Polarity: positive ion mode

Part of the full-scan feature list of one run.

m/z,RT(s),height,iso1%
467.236,529,1.6e1,-
153.988,529,8.1e0,-
236.938,530,8.1e0,-
112.020,530,4.8e1,-
230.244,530,8.7e0,-
130.008,531,2.6e1,-
145.934,531,1.2e1,-
112.518,531,1.0e1,-
258.883,532,1.1e1,-
158.001,532,3.8e1,-
140.986,533,1.6e1,-
275.192,534,2.5e1,-
101.075,534,9.6e0,-
186.958,535,4.6e1,-
241.884,535,1.3e1,-
141.959,536,3.7e1,-
116.979,536,7.1e0,-
117.962,537,1.6e1,-
112.962,538,1.4e1,-
124.962,538,7.1e0,-
141.962,539,3.9e1,-
102.021,540,1.8e1,-
467.255,540,1.3e1,-
280.215,540,8.0e0,-
141.957,542,3.5e1,-
186.955,543,4.4e1,-
128.954,543,4.8e1,-
158.004,543,3.4e1,-
130.008,543,1.6e1,-
112.017,545,3.8e1,-
144.981,545,7.1e0,-
109.027,545,6.1e0,-
426.119,545,1.1e1,-
102.016,545,1.0e1,-
265.095,545,8.1e0,-
419.204,546,4.2e1,-
425.106,546,4.2e1,-
790.309,546,4.1e1,-
475.226,546,2.8e1,-
366.024,546,1.9e1,-
149.025,546,1.4e1,-
323.025,546,1.1e1,-
491.071,546,1.0e1,-
129.057,546,8.1e0,-
795.271,546,4.6e1,-
486.066,546,3.8e1,-
405.192,546,2.9e1,-
281.091,546,2.7e1,-
100.513,546,2.0e1,-
487.068,547,2.2e1,-
169.980,547,1.8e1,-
111.984,547,1.7e1,-
147.066,547,1.5e1,-
119.052,547,8.1e0,-
127.041,547,7.1e0,-
143.962,548,1.2e1,-
158.001,549,4.4e1,-
112.961,549,1.3e1,-
169.974,550,1.7e1,-
112.524,550,8.1e0,-
101.077,550,7.3e0,-
184.985,551,1.5e1,-
143.043,552,9.1e0,-
110.021,553,3.1e1,-
140.960,553,8.1e0,-
130.009,553,2.8e1,-
117.938,553,8.1e0,-
111.988,554,1.6e1,-
159.963,554,1.3e1,-
139.987,555,2.4e1,-
112.520,556,7.5e0,-
124.964,556,6.1e0,-
128.956,557,4.2e1,-
149.955,557,1.2e1,-
117.959,557,1.0e1,-
214.246,557,8.1e0,-
141.963,558,4.8e1,-
114.970,558,1.1e1,-
169.970,558,9.3e0,-
115.970,558,2.3e1,-
111.986,559,1.8e1,-
112.965,559,1.7e1,-
165.987,559,9.1e0,-
100.016,559,6.1e0,-
130.969,560,4.4e1,-
128.954,560,4.1e1,-
101.075,560,9.1e0,-
258.870,560,9.0e0,-
139.991,560,2.2e1,-
143.040,561,8.7e0,-
171.996,563,9.1e0,-
158.004,563,3.5e1,-
139.986,566,2.1e1,-
100.018,566,7.1e0,-
111.524,567,1.6e1,-
165.995,567,1.0e1,-
171.990,567,1.0e1,-
258.881,567,1.0e1,-
128.956,567,4.2e1,-
241.880,567,1.3e1,-
228.265,567,9.1e0,-
182.973,568,1.5e1,-
114.972,568,1.0e1,-
184.981,569,2.0e1,-
258.864,570,1.1e1,-
139.989,571,2.5e1,-
159.963,572,1.5e1,-
153.990,572,7.1e0,-
141.963,572,4.6e1,-
114.975,572,1.4e1,-
113.016,573,1.2e1,-
186.953,573,4.8e1,-
143.958,573,1.7e1,-
112.959,573,8.1e0,-
417.226,573,7.1e0,-
143.035,574,8.1e0,-
158.005,575,2.8e1,-
115.970,575,2.0e1,-
110.021,576,3.1e1,-
111.984,576,1.7e1,-
171.990,577,1.4e1,-
156.970,578,1.1e1,-
140.993,579,1.9e1,-
169.975,579,1.5e1,-
113.021,580,1.0e1,-
186.955,580,3.6e1,-
101.072,580,7.1e0,-
145.925,581,1.0e1,-
130.012,581,1.7e1,-
159.960,581,7.1e0,-
114.968,582,8.1e0,-
128.953,582,4.2e1,-
184.978,583,1.7e1,-
112.964,583,1.3e1,-
111.985,583,1.5e1,-
111.524,584,1.9e1,-
140.960,584,6.9e0,-
130.970,585,4.3e1,-
141.961,587,4.1e1,-
110.024,587,2.3e1,-
100.013,587,7.1e0,-
111.521,588,1.7e1,-
140.998,588,1.3e1,-
131.969,589,6.1e0,-
128.956,589,3.9e1,-
169.977,589,1.1e1,-
112.520,589,9.1e0,-
113.968,590,5.8e1,-
154.994,590,1.4e1,-
159.968,591,1.2e1,-
143.043,591,1.1e1,-
186.957,592,4.2e1,-
111.985,592,2.2e1,-
241.877,592,2.5e1,-
143.959,593,1.8e1,-
115.967,593,1.7e1,-
130.970,593,4.2e1,-
130.010,594,1.6e1,-
275.190,594,8.5e0,-
140.995,595,1.0e1,-
141.958,595,3.5e1,-
138.974,595,6.1e0,-
258.881,596,9.9e0,-
241.872,597,1.7e1,-
130.009,597,1.5e1,-
387.175,598,2.1e1,-
159.969,598,1.3e1,-
112.520,598,1.2e1,-
337.258,599,6.9e0,-
154.987,601,2.1e1,-
139.987,601,2.9e1,-
113.019,602,1.2e1,-
110.021,603,2.9e1,-
101.075,603,9.6e0,-
447.228,603,9.1e0,-
114.967,603,8.1e0,-
139.991,603,2.6e1,-
100.015,603,8.3e0,-
141.965,604,4.0e1,-
415.187,604,2.9e1,-
113.968,604,5.2e1,-
447.214,604,7.2e0,-
460.237,605,4.2e1,-
115.965,605,2.0e1,-
243.873,605,8.4e0,-
125.964,605,6.1e0,-
158.004,605,3.2e1,-
111.984,605,1.7e1,-
112.519,605,1.3e1,-
159.967,606,1.4e1,-
417.212,607,8.1e0,-
153.980,607,1.1e1,-
113.023,607,9.3e0,-
111.523,609,1.9e1,-
191.174,609,1.2e1,-
143.962,609,2.3e1,-
112.961,609,1.5e1,-
241.880,609,1.1e1,-
141.960,610,3.7e1,-
184.983,611,1.9e1,-
